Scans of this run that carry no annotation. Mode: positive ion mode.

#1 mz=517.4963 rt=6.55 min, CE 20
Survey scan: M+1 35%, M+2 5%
111.114 | 1 / 124.031 | 1 / 125.061 | 1 / 137.059 | 2 / 207.130 | 1 / 305.263 | 1 / 329.904 | 1 / 363.332 | 1 / 387.149 | 1 / 517.493 | 100

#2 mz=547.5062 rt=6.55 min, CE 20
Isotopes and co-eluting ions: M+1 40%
127.037 | 1 / 135.107 | 1 / 223.125 | 1 / 225.149 | 1 / 239.147 | 1 / 253.189 | 1 / 337.280 | 1 / 436.336 | 1 / 537.056 | 1 / 547.506 | 100

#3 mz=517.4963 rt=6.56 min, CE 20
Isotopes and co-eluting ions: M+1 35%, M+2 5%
124.046 | 2 / 125.059 | 1 / 137.057 | 1 / 333.255 | 1 / 517.494 | 100

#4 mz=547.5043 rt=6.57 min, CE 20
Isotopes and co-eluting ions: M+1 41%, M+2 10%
121.101 | 1 / 127.045 | 1 / 135.117 | 1 / 139.038 | 1 / 167.101 | 1 / 177.123 | 1 / 225.150 | 1 / 239.165 | 1 / 253.182 | 1 / 267.199 | 1 / 281.211 | 1 / 295.247 | 1 / 323.252 | 1 / 449.385 | 1 / 547.505 | 100

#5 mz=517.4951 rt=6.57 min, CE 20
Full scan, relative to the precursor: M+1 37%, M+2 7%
124.052 | 1 / 137.056 | 2 / 179.095 | 1 / 307.255 | 1 / 375.187 | 1 / 517.495 | 100

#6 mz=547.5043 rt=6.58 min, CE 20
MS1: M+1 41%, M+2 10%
111.006 | 1 / 127.041 | 1 / 139.034 | 1 / 139.041 | 1 / 197.116 | 1 / 211.134 | 1 / 225.150 | 1 / 239.162 | 1 / 239.184 | 1 / 240.168 | 1 / 281.210 | 1 / 295.210 | 1 / 537.972 | 1 / 547.505 | 100

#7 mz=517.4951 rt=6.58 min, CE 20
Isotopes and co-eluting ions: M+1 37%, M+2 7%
235.163 | 1 / 265.216 | 1 / 272.281 | 1 / 391.354 | 2 / 507.670 | 2 / 517.496 | 100

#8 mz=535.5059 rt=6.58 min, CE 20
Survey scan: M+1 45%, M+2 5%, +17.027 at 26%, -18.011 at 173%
109.092 | 16 / 111.116 | 15 / 121.100 | 10 / 123.108 | 22 / 131.084 | 24 / 133.105 | 16 / 139.145 | 11 / 177.164 | 11 / 181.103 | 7 / 183.125 | 7 / 214.173 | 12 / 223.158 | 7 / 281.044 | 12 / 299.168 | 13 / 305.271 | 7 / 380.365 | 7 / 435.465 | 21 / 477.415 | 8 / 477.466 | 100 / 478.466 | 11 / 478.488 | 8 / 535.503 | 7

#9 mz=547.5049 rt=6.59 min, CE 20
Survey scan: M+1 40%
109.101 | 1 / 111.013 | 1 / 127.041 | 1 / 139.042 | 1 / 206.205 | 2 / 209.147 | 1 / 211.136 | 1 / 252.272 | 1 / 253.173 | 1 / 253.187 | 1 / 281.212 | 1 / 295.219 | 2 / 379.297 | 2 / 379.317 | 1 / 393.331 | 1 / 547.505 | 100

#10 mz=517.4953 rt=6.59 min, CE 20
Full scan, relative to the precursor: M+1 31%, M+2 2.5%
137.065 | 1 / 362.245 | 1 / 517.497 | 100

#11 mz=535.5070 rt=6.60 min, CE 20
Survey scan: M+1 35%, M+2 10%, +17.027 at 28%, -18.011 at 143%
105.064 | 20 / 105.073 | 10 / 109.101 | 12 / 111.120 | 21 / 123.075 | 6 / 123.113 | 29 / 123.122 | 12 / 125.134 | 11 / 137.127 | 36 / 137.137 | 11 / 141.158 | 11 / 155.100 | 7 / 167.169 | 6 / 253.213 | 9 / 301.777 | 9 / 314.797 | 7 / 417.461 | 21 / 433.433 | 9 / 477.463 | 100 / 478.470 | 34 / 478.497 | 9 / 517.493 | 6

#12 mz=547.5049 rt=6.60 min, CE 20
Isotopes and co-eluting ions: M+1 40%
127.038 | 1 / 139.035 | 1 / 211.137 | 1 / 225.148 | 1 / 239.157 | 1 / 281.201 | 1 / 309.238 | 1 / 351.289 | 2 / 463.276 | 1 / 537.306 | 2 / 547.506 | 100

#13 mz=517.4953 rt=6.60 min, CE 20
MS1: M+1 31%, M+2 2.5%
125.060 | 1 / 137.059 | 2 / 249.168 | 1 / 251.197 | 3 / 264.198 | 1 / 267.194 | 2 / 326.108 | 1 / 363.313 | 1 / 489.473 | 1 / 517.494 | 100

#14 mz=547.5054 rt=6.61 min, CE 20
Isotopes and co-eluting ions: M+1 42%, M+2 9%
111.082 | 1 / 121.101 | 1 / 123.112 | 1 / 127.037 | 1 / 135.116 | 1 / 167.071 | 1 / 225.151 | 1 / 253.185 | 1 / 323.257 | 1 / 352.312 | 1 / 421.374 | 1 / 499.596 | 1 / 538.014 | 1 / 547.507 | 100

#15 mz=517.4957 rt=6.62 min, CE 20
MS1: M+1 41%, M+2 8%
105.067 | 1 / 109.077 | 1 / 124.051 | 1 / 137.065 | 1 / 138.063 | 1 / 162.949 | 1 / 250.200 | 1 / 362.321 | 1 / 375.350 | 1 / 376.202 | 1 / 494.995 | 1 / 517.496 | 100

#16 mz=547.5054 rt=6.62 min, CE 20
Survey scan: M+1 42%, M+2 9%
111.003 | 1 / 111.012 | 1 / 123.116 | 1 / 149.125 | 1 / 181.079 | 1 / 193.118 | 1 / 197.113 | 2 / 211.130 | 1 / 225.155 | 1 / 237.137 | 1 / 239.177 | 1 / 240.141 | 1 / 253.174 | 1 / 281.212 | 1 / 295.230 | 1 / 296.228 | 1 / 310.236 | 1 / 337.275 | 1 / 463.403 | 1 / 547.505 | 100

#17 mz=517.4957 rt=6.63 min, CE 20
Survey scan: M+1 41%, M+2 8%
131.083 | 1 / 137.053 | 1 / 137.062 | 1 / 149.136 | 1 / 161.140 | 1 / 249.188 | 1 / 277.219 | 1 / 347.303 | 1 / 510.999 | 2 / 517.492 | 100

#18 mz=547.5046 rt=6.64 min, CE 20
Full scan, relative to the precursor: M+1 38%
111.014 | 1 / 117.995 | 1 / 127.068 | 1 / 139.082 | 1 / 167.110 | 1 / 188.808 | 1 / 190.839 | 1 / 197.115 | 2 / 211.132 | 2 / 240.173 | 1 / 258.025 | 1 / 267.185 | 1 / 327.282 | 1 / 380.337 | 1 / 416.272 | 2 / 456.877 | 1 / 456.913 | 1 / 547.505 | 100

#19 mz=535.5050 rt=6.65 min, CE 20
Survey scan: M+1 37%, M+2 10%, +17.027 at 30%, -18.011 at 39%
109.105 | 15 / 111.119 | 22 / 112.120 | 7 / 119.084 | 6 / 121.091 | 15 / 123.115 | 9 / 123.123 | 9 / 124.116 | 6 / 133.104 | 8 / 138.134 | 12 / 145.098 | 7 / 147.119 | 26 / 149.132 | 9 / 179.142 | 9 / 281.233 | 12 / 323.306 | 6 / 451.472 | 53 / 459.449 | 10 / 477.466 | 100 / 478.464 | 16 / 478.489 | 14 / 479.465 | 8

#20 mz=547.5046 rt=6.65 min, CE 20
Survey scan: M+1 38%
111.007 | 1 / 139.037 | 1 / 139.043 | 1 / 141.126 | 1 / 147.120 | 1 / 150.087 | 1 / 151.152 | 1 / 159.094 | 1 / 197.117 | 1 / 223.180 | 1 / 224.169 | 1 / 237.152 | 2 / 254.178 | 1 / 267.193 | 1 / 296.220 | 1 / 309.244 | 2 / 323.252 | 1 / 351.289 | 1 / 490.818 | 1 / 505.011 | 1 / 536.816 | 1 / 547.507 | 100

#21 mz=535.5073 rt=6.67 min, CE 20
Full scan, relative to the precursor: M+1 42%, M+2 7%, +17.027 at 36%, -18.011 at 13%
107.083 | 19 / 107.094 | 13 / 109.096 | 42 / 109.107 | 12 / 111.110 | 29 / 111.116 | 43 / 123.108 | 13 / 139.117 | 13 / 139.155 | 17 / 151.148 | 20 / 199.141 | 22 / 249.168 | 15 / 401.310 | 16 / 417.444 | 13 / 435.444 | 17 / 442.443 | 23 / 477.438 | 35 / 477.457 | 100 / 477.481 | 43 / 477.795 | 17 / 478.458 | 39 / 478.484 | 62

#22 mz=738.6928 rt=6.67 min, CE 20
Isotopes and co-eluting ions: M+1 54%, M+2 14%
147.118 | 5 / 237.219 | 6 / 250.253 | 8 / 262.256 | 25 / 263.237 | 9 / 263.269 | 4 / 280.249 | 17 / 280.269 | 17 / 281.265 | 5 / 298.262 | 6 / 298.280 | 4 / 299.275 | 10 / 533.369 | 5 / 702.656 | 11 / 702.699 | 7 / 703.675 | 9 / 720.683 | 100 / 721.682 | 43 / 721.711 | 12 / 721.943 | 6 / 722.712 | 8 / 738.686 | 62

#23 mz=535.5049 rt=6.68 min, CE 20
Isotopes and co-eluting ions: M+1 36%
101.064 | 33 / 109.101 | 54 / 111.118 | 22 / 123.114 | 24 / 125.127 | 16 / 125.136 | 16 / 133.102 | 24 / 137.136 | 30 / 215.011 | 21 / 236.163 | 13 / 281.249 | 14 / 335.329 | 23 / 373.280 | 69 / 433.470 | 27 / 477.363 | 18 / 477.434 | 15 / 477.460 | 100 / 477.482 | 55 / 478.470 | 48 / 479.459 | 13 / 479.478 | 14 / 535.504 | 52

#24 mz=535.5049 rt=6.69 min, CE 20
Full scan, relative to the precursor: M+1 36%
105.072 | 10 / 107.089 | 8 / 109.094 | 14 / 109.103 | 15 / 113.057 | 9 / 119.083 | 10 / 123.117 | 21 / 123.127 | 14 / 125.119 | 13 / 125.132 | 9 / 126.137 | 10 / 133.101 | 28 / 137.132 | 26 / 248.161 | 9 / 417.430 | 14 / 451.488 | 10 / 477.436 | 15 / 477.463 | 100 / 478.456 | 25 / 478.483 | 11 / 519.538 | 11 / 519.564 | 10

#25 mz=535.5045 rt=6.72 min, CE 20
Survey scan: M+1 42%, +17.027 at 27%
101.067 | 7 / 109.104 | 18 / 111.121 | 14 / 113.063 | 12 / 119.085 | 10 / 123.109 | 11 / 123.120 | 17 / 124.125 | 8 / 125.144 | 9 / 137.138 | 12 / 139.080 | 9 / 139.105 | 28 / 167.172 | 8 / 180.981 | 12 / 199.144 | 10 / 266.258 | 6 / 393.378 | 12 / 452.464 | 18 / 477.352 | 10 / 477.470 | 100 / 478.466 | 62 / 519.554 | 7

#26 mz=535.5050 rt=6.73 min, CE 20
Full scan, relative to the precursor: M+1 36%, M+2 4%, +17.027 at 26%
105.070 | 38 / 109.105 | 100 / 110.104 | 30 / 111.121 | 92 / 119.087 | 21 / 122.073 | 19 / 123.115 | 32 / 133.103 | 18 / 137.096 | 27 / 141.169 | 17 / 151.150 | 18 / 175.143 | 28 / 185.183 | 25 / 196.122 | 26 / 205.196 | 22 / 223.147 | 19 / 435.457 | 28 / 466.406 | 26 / 477.439 | 19 / 477.465 | 85 / 478.465 | 72 / 535.500 | 20

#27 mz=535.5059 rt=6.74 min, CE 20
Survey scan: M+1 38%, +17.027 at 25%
109.100 | 35 / 111.110 | 12 / 111.120 | 20 / 119.089 | 15 / 123.113 | 18 / 149.130 | 7 / 175.145 | 9 / 185.140 | 16 / 187.151 | 10 / 199.158 | 10 / 235.148 | 7 / 259.163 | 7 / 267.214 | 6 / 294.320 | 10 / 391.324 | 12 / 417.438 | 7 / 435.441 | 9 / 451.495 | 13 / 459.441 | 9 / 477.469 | 100 / 478.463 | 21 / 478.485 | 10

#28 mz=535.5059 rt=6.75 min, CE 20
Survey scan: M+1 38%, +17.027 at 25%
111.120 | 33 / 119.089 | 16 / 119.094 | 9 / 123.121 | 13 / 135.119 | 17 / 137.135 | 16 / 145.096 | 12 / 151.142 | 9 / 156.093 | 14 / 186.139 | 10 / 223.125 | 10 / 249.157 | 13 / 256.220 | 10 / 291.301 | 9 / 417.432 | 15 / 418.436 | 10 / 433.450 | 13 / 435.432 | 11 / 452.488 | 9 / 477.450 | 47 / 477.477 | 100 / 478.468 | 50

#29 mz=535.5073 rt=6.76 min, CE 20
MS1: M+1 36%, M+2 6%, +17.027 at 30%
101.064 | 9 / 109.104 | 23 / 111.119 | 18 / 114.063 | 8 / 119.088 | 12 / 121.106 | 19 / 125.130 | 8 / 129.067 | 6 / 133.098 | 14 / 137.132 | 10 / 139.138 | 9 / 157.105 | 10 / 198.133 | 8 / 265.253 | 8 / 318.324 | 11 / 323.281 | 13 / 436.480 | 7 / 459.453 | 13 / 477.421 | 14 / 477.453 | 49 / 477.469 | 100 / 478.467 | 48

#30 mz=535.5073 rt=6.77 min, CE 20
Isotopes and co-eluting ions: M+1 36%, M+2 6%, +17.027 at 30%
105.075 | 11 / 107.085 | 44 / 109.103 | 46 / 110.906 | 23 / 111.115 | 23 / 119.087 | 15 / 121.098 | 28 / 121.106 | 14 / 123.117 | 22 / 125.135 | 30 / 131.084 | 17 / 137.135 | 18 / 221.129 | 31 / 280.277 | 13 / 293.281 | 14 / 337.328 | 17 / 435.450 | 37 / 461.439 | 69 / 477.451 | 98 / 477.473 | 100 / 478.474 | 42 / 479.460 | 17

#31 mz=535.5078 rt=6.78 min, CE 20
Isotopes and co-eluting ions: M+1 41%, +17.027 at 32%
105.068 | 30 / 107.087 | 17 / 109.103 | 50 / 111.121 | 29 / 121.099 | 40 / 123.114 | 15 / 125.136 | 13 / 133.103 | 12 / 135.119 | 13 / 185.130 | 13 / 189.152 | 39 / 209.125 | 13 / 246.141 | 14 / 281.224 | 18 / 351.338 | 13 / 452.479 | 15 / 461.467 | 20 / 477.460 | 100 / 477.480 | 28 / 478.453 | 26 / 478.478 | 44 / 479.474 | 24

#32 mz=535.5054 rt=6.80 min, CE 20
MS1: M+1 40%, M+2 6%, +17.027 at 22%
109.101 | 15 / 109.107 | 8 / 111.114 | 9 / 111.119 | 10 / 119.094 | 9 / 121.103 | 31 / 123.116 | 17 / 125.137 | 14 / 137.129 | 10 / 149.121 | 17 / 160.124 | 22 / 181.103 | 9 / 194.204 | 15 / 226.190 | 8 / 253.199 | 14 / 278.252 | 12 / 295.263 | 10 / 347.372 | 10 / 441.431 | 11 / 477.434 | 13 / 477.473 | 100 / 478.458 | 19

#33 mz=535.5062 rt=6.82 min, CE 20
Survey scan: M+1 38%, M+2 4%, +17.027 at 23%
109.097 | 12 / 111.119 | 16 / 112.116 | 11 / 119.093 | 10 / 123.114 | 12 / 124.121 | 12 / 125.128 | 9 / 133.098 | 12 / 141.094 | 15 / 145.098 | 21 / 151.150 | 11 / 159.121 | 10 / 161.127 | 9 / 177.172 | 9 / 177.954 | 14 / 304.210 | 13 / 371.446 | 12 / 441.424 | 10 / 444.380 | 40 / 477.466 | 100 / 478.462 | 13 / 478.484 | 10

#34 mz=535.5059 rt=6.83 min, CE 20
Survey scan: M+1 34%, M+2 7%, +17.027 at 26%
101.060 | 21 / 107.089 | 55 / 109.104 | 83 / 109.109 | 32 / 113.068 | 21 / 119.087 | 23 / 123.115 | 88 / 137.129 | 45 / 159.118 | 23 / 165.171 | 24 / 170.102 | 36 / 175.148 | 21 / 183.120 | 23 / 203.175 | 26 / 237.158 | 25 / 239.184 | 74 / 433.430 | 69 / 477.466 | 87 / 477.486 | 71 / 478.452 | 100 / 478.491 | 32 / 479.463 | 36

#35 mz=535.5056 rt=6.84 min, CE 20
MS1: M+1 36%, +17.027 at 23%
109.099 | 33 / 111.121 | 24 / 119.088 | 32 / 121.099 | 29 / 123.108 | 13 / 123.115 | 19 / 137.130 | 29 / 145.057 | 15 / 145.103 | 21 / 147.113 | 12 / 157.104 | 15 / 159.116 | 10 / 166.134 | 10 / 177.161 | 18 / 180.998 | 12 / 329.216 | 12 / 417.465 | 14 / 418.436 | 12 / 477.474 | 100 / 478.469 | 77 / 493.498 | 16 / 535.512 | 10

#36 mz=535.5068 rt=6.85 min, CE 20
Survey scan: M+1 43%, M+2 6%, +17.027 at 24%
111.120 | 62 / 119.079 | 15 / 121.105 | 26 / 125.137 | 27 / 142.073 | 45 / 147.120 | 17 / 151.151 | 15 / 155.059 | 20 / 156.093 | 25 / 157.100 | 15 / 166.086 | 15 / 197.233 | 16 / 203.182 | 21 / 212.153 | 15 / 222.146 | 18 / 241.183 | 22 / 250.167 | 31 / 260.150 | 15 / 260.168 | 21 / 435.455 | 22 / 477.469 | 100 / 478.477 | 68

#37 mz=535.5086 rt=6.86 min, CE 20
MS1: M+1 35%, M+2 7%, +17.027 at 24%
109.100 | 23 / 111.122 | 9 / 119.083 | 19 / 121.103 | 15 / 123.119 | 20 / 127.052 | 7 / 135.120 | 14 / 137.133 | 10 / 155.083 | 7 / 155.174 | 18 / 156.078 | 7 / 157.103 | 14 / 193.102 | 10 / 227.182 | 10 / 436.439 | 7 / 459.470 | 8 / 465.805 | 25 / 475.414 | 9 / 477.454 | 100 / 477.482 | 25 / 478.476 | 29 / 479.470 | 12

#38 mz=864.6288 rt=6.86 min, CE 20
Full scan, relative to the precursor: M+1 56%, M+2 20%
109.102 | 11 / 121.101 | 4 / 135.119 | 7 / 149.130 | 4 / 175.154 | 6 / 177.163 | 4 / 187.146 | 4 / 204.047 | 13 / 206.059 | 5 / 232.041 | 7 / 264.068 | 100 / 265.074 | 18 / 266.085 | 90 / 267.087 | 17 / 306.122 | 4 / 318.116 | 4 / 320.129 | 4 / 456.264 | 6 / 524.322 | 6 / 660.439 | 6 / 727.511 | 4 / 864.641 | 20

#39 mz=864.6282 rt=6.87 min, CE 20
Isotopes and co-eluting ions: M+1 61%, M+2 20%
109.101 | 7 / 121.106 | 5 / 123.116 | 6 / 135.120 | 4 / 149.130 | 5 / 206.066 | 5 / 207.079 | 5 / 218.067 | 6 / 232.045 | 5 / 264.070 | 92 / 265.071 | 17 / 266.082 | 100 / 267.085 | 18 / 304.108 | 6 / 320.138 | 8 / 328.177 | 4 / 330.158 | 4 / 332.120 | 4 / 388.189 | 10 / 465.306 | 4 / 796.568 | 7 / 864.624 | 26

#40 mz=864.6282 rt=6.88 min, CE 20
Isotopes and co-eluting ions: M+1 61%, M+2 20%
109.099 | 7 / 121.109 | 10 / 135.121 | 5 / 147.119 | 5 / 163.147 | 6 / 189.166 | 5 / 264.066 | 100 / 265.073 | 16 / 266.082 | 100 / 267.085 | 18 / 278.095 | 8 / 290.083 | 5 / 304.096 | 5 / 332.120 | 4 / 387.185 | 7 / 389.193 | 4 / 456.260 | 21 / 523.319 | 4 / 660.440 | 4 / 715.495 | 4 / 834.606 | 7 / 864.628 | 29

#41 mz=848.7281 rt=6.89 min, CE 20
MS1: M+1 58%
189.128 | 4 / 233.142 | 2 / 255.230 | 100 / 256.231 | 8 / 283.262 | 16 / 285.272 | 3 / 297.188 | 4 / 505.393 | 38 / 506.395 | 5 / 533.413 | 4 / 575.464 | 15 / 575.489 | 6 / 576.453 | 9 / 576.485 | 4 / 581.259 | 6 / 603.488 | 5 / 603.525 | 4

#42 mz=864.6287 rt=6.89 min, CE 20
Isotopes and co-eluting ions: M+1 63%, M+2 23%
109.100 | 8 / 121.097 | 5 / 123.116 | 8 / 137.133 | 8 / 149.140 | 4 / 204.041 | 5 / 206.060 | 6 / 206.069 | 5 / 232.039 | 8 / 232.049 | 6 / 264.069 | 84 / 265.071 | 11 / 266.083 | 100 / 267.079 | 19 / 267.096 | 8 / 320.136 | 5 / 328.171 | 5 / 388.184 | 5 / 430.238 | 5 / 468.259 | 5 / 829.687 | 5 / 864.636 | 34

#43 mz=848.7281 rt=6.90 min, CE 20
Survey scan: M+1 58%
255.192 | 2 / 255.232 | 100 / 256.236 | 13 / 283.253 | 14 / 283.266 | 19 / 284.272 | 7 / 505.386 | 33 / 506.392 | 13 / 507.393 | 2 / 533.402 | 4 / 533.422 | 5 / 534.424 | 3 / 575.411 | 3 / 575.462 | 37 / 576.467 | 16 / 577.465 | 5 / 603.487 | 3 / 603.511 | 3 / 848.721 | 6

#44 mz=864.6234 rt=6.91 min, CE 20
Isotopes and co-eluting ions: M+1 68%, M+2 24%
109.100 | 9 / 121.100 | 7 / 123.120 | 4 / 149.136 | 5 / 189.165 | 4 / 204.047 | 5 / 255.080 | 4 / 264.068 | 100 / 265.064 | 14 / 266.084 | 82 / 267.083 | 12 / 268.079 | 7 / 278.091 | 5 / 320.126 | 10 / 386.839 | 3 / 388.201 | 4 / 455.229 | 4 / 456.240 | 6 / 456.262 | 6 / 659.421 | 4 / 848.758 | 5 / 864.620 | 40

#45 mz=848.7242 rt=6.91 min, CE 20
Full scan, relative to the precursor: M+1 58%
233.158 | 3 / 255.231 | 100 / 256.232 | 16 / 283.259 | 23 / 283.280 | 3 / 284.270 | 5 / 427.489 | 3 / 427.682 | 2 / 505.387 | 30 / 506.377 | 5 / 506.399 | 6 / 533.409 | 11 / 575.468 | 26 / 576.456 | 10 / 576.481 | 2 / 577.479 | 2 / 603.502 | 4 / 848.727 | 13

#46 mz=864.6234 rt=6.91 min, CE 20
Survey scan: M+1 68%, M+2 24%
109.107 | 4 / 121.105 | 6 / 123.115 | 5 / 135.120 | 4 / 137.132 | 6 / 149.138 | 4 / 189.168 | 5 / 204.049 | 9 / 206.066 | 9 / 207.989 | 4 / 232.036 | 6 / 264.066 | 83 / 265.072 | 22 / 266.084 | 100 / 267.089 | 17 / 319.124 | 5 / 320.126 | 7 / 388.198 | 11 / 456.260 | 5 / 524.322 | 7 / 672.416 | 8 / 864.620 | 43

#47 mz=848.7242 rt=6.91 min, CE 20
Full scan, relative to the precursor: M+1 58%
233.147 | 3 / 255.230 | 100 / 256.236 | 11 / 283.260 | 12 / 283.271 | 5 / 284.271 | 7 / 295.185 | 2 / 505.376 | 27 / 505.404 | 7 / 506.390 | 12 / 533.418 | 7 / 534.402 | 3 / 575.462 | 25 / 576.458 | 11 / 577.480 | 2 / 603.487 | 5 / 848.736 | 3

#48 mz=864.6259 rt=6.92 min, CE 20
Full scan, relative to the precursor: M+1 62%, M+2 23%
109.105 | 4 / 123.120 | 4 / 133.094 | 4 / 137.135 | 7 / 149.138 | 11 / 159.119 | 4 / 182.064 | 4 / 204.048 | 4 / 206.065 | 6 / 232.033 | 8 / 232.045 | 6 / 260.087 | 22 / 264.068 | 89 / 265.071 | 4 / 266.086 | 100 / 267.083 | 19 / 319.123 | 4 / 320.134 | 6 / 388.199 | 6 / 593.384 | 4 / 660.455 | 4 / 864.633 | 29

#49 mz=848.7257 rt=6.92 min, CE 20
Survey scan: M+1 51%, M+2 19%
189.132 | 2 / 255.231 | 100 / 256.237 | 19 / 283.262 | 25 / 284.270 | 4 / 505.363 | 6 / 505.399 | 11 / 506.364 | 3 / 506.406 | 7 / 533.424 | 7 / 575.383 | 3 / 575.450 | 23 / 575.477 | 10 / 576.464 | 13 / 603.462 | 2 / 848.736 | 5

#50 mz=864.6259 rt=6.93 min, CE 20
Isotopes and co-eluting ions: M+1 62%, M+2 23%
121.103 | 8 / 123.117 | 5 / 135.119 | 5 / 137.133 | 12 / 149.136 | 9 / 182.063 | 9 / 206.060 | 5 / 206.073 | 5 / 264.043 | 5 / 264.068 | 100 / 265.068 | 15 / 266.084 | 91 / 267.086 | 14 / 278.093 | 6 / 320.130 | 6 / 387.178 | 7 / 457.220 | 5 / 469.260 | 5 / 523.299 | 6 / 714.510 | 7 / 795.529 | 5 / 864.624 | 50

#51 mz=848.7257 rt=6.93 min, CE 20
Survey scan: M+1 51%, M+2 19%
123.108 | 2 / 147.083 | 3 / 189.138 | 2 / 255.233 | 100 / 256.234 | 13 / 283.250 | 3 / 283.266 | 20 / 284.265 | 4 / 505.378 | 14 / 505.398 | 14 / 506.388 | 7 / 506.417 | 3 / 507.377 | 3 / 533.416 | 4 / 533.441 | 3 / 575.464 | 40 / 576.444 | 2 / 576.470 | 7 / 577.485 | 2 / 603.492 | 2

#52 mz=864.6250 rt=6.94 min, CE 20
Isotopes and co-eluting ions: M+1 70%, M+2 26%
109.103 | 9 / 121.101 | 10 / 121.108 | 8 / 123.122 | 8 / 206.062 | 13 / 207.073 | 34 / 217.179 | 15 / 232.040 | 10 / 258.088 | 13 / 264.060 | 44 / 264.072 | 86 / 265.079 | 7 / 266.085 | 100 / 267.090 | 12 / 268.083 | 9 / 292.154 | 36 / 320.139 | 10 / 321.093 | 9 / 388.189 | 7 / 659.444 | 7 / 709.548 | 12 / 864.621 | 48

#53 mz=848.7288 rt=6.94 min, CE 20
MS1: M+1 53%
161.099 | 2 / 184.069 | 3 / 253.226 | 3 / 255.231 | 100 / 256.225 | 6 / 256.238 | 10 / 283.211 | 3 / 283.251 | 5 / 283.265 | 9 / 505.373 | 24 / 505.398 | 17 / 506.374 | 2 / 506.405 | 7 / 533.401 | 14 / 534.401 | 5 / 575.430 | 7 / 575.456 | 14 / 575.486 | 13 / 576.469 | 2

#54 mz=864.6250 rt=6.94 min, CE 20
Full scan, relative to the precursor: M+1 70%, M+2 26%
109.102 | 10 / 110.106 | 6 / 123.121 | 7 / 177.165 | 5 / 182.067 | 5 / 206.069 | 6 / 232.041 | 11 / 233.047 | 6 / 264.070 | 100 / 265.081 | 13 / 266.082 | 88 / 266.094 | 25 / 320.127 | 11 / 344.130 | 9 / 366.318 | 9 / 384.247 | 5 / 388.192 | 7 / 456.237 | 6 / 456.268 | 5 / 523.305 | 6 / 728.497 | 7 / 864.627 | 45

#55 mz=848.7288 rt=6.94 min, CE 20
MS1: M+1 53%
184.071 | 2 / 255.233 | 100 / 256.239 | 12 / 283.259 | 17 / 283.275 | 2 / 284.264 | 4 / 284.277 | 3 / 505.381 | 38 / 506.374 | 7 / 533.423 | 9 / 575.430 | 5 / 575.464 | 36 / 576.442 | 8 / 576.468 | 10 / 603.527 | 5

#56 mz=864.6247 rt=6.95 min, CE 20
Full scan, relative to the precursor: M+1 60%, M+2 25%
121.098 | 4 / 121.103 | 4 / 123.119 | 8 / 135.121 | 7 / 137.131 | 5 / 149.134 | 5 / 159.109 | 6 / 187.152 | 4 / 240.147 | 7 / 264.069 | 100 / 265.072 | 17 / 266.084 | 86 / 267.083 | 24 / 304.091 | 17 / 320.119 | 5 / 388.191 | 4 / 396.228 | 4 / 456.237 | 7 / 510.301 | 4 / 523.316 | 4 / 524.298 | 5 / 864.617 | 24

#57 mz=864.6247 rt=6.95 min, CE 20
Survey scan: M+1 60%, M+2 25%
120.953 | 9 / 121.102 | 6 / 135.120 | 7 / 161.125 | 5 / 206.069 | 6 / 220.083 | 6 / 232.037 | 7 / 236.075 | 5 / 264.066 | 100 / 265.070 | 7 / 266.084 | 79 / 267.089 | 17 / 267.099 | 10 / 320.128 | 5 / 321.141 | 5 / 453.243 | 5 / 465.422 | 6 / 523.276 | 5 / 577.332 | 5 / 592.382 | 5 / 778.540 | 5 / 833.596 | 5

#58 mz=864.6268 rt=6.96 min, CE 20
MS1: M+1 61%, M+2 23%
107.084 | 15 / 121.101 | 11 / 123.120 | 11 / 137.130 | 11 / 137.139 | 13 / 155.936 | 10 / 182.064 | 9 / 232.042 | 13 / 264.069 | 99 / 265.078 | 22 / 266.075 | 100 / 266.090 | 61 / 267.084 | 13 / 267.100 | 9 / 278.084 | 10 / 414.197 | 17 / 443.741 | 10 / 445.282 | 22 / 455.253 | 13 / 559.349 | 10 / 814.612 | 35 / 864.630 | 31

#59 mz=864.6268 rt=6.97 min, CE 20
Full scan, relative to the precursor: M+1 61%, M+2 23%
123.124 | 98 / 201.158 | 17 / 206.057 | 14 / 232.042 | 31 / 237.302 | 16 / 243.089 | 11 / 264.051 | 26 / 264.066 | 51 / 264.080 | 48 / 265.071 | 22 / 266.080 | 100 / 266.095 | 37 / 267.084 | 19 / 267.094 | 17 / 278.076 | 12 / 319.118 | 21 / 372.162 | 16 / 414.236 | 11 / 440.346 | 12 / 442.236 | 17 / 777.620 | 15 / 864.625 | 24

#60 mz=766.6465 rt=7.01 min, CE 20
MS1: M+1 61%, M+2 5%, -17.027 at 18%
109.104 | 64 / 121.104 | 39 / 123.113 | 55 / 137.132 | 24 / 137.827 | 58 / 150.135 | 32 / 151.075 | 100 / 152.080 | 22 / 161.134 | 35 / 163.149 | 33 / 165.094 | 28 / 177.167 | 28 / 189.097 | 39 / 189.169 | 22 / 191.107 | 79 / 191.116 | 30 / 191.179 | 39 / 217.123 | 29 / 218.129 | 39 / 272.170 | 22 / 285.186 | 28 / 749.601 | 62

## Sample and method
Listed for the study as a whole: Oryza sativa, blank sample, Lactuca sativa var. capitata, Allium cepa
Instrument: Waters Xevo G2 Q-Tof
Run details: growth med: soil (promix and vermiculite); tissue: leaf, stem; organism: Cichorium endivia
Data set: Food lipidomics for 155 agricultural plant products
